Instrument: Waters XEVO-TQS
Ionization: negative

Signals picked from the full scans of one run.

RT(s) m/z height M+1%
468 174.581 9.8e6 -
468 174.773 8.9e6 -
468 174.645 8.9e6 -
468 194.812 8.3e6 -
468 194.876 7.7e6 -
468 195.004 7.7e6 -
481 78.802 3.9e7 -
481 97.113 2.8e7 -
481 97.049 2.7e7 -
481 96.857 2.7e7 -
481 96.985 2.6e7 -
481 96.729 2.6e7 -
481 96.921 2.6e7 -
481 96.793 2.5e7 -
481 96.601 2.3e7 -
481 97.177 2.2e7 -
481 96.665 2.1e7 -
481 96.537 2.0e7 -
481 97.241 1.9e7 -
481 96.473 1.5e7 -
481 176.822 1.2e7 -
481 97.305 1.0e7 -
481 177.078 8.1e6 -
481 176.950 8.1e6 -
483 78.738 3.7e7 -
483 78.994 3.4e7 -
483 78.866 3.4e7 -
483 79.058 3.3e7 -
483 78.674 3.3e7 -
483 78.546 3.1e7 -
483 78.930 2.9e7 -
483 78.610 2.8e7 -
483 79.186 2.7e7 -
483 79.122 2.6e7 -
483 78.482 2.5e7 -
483 78.418 1.8e7 -
483 79.250 1.7e7 -
494 196.860 4.7e7 -
494 196.668 4.3e7 -
494 196.924 4.2e7 -
494 196.796 4.1e7 -
494 196.732 4.0e7 -
494 197.052 4.0e7 -
494 197.180 3.8e7 -
494 196.988 3.7e7 -
494 196.604 3.2e7 -
494 197.244 2.3e7 -
497 191.034 8.9e6 -
497 190.970 7.9e6 -
497 310.813 7.8e6 -
560 94.872 7.7e6 -
594 94.936 8.2e6 -
628 325.473 1.6e7 -
628 297.178 9.0e6 -
663 297.242 7.8e6 -
673 325.601 8.0e6 -
702 296.986 8.5e6 -
718 338.917 1.4e7 -
731 324.513 9.5e6 -
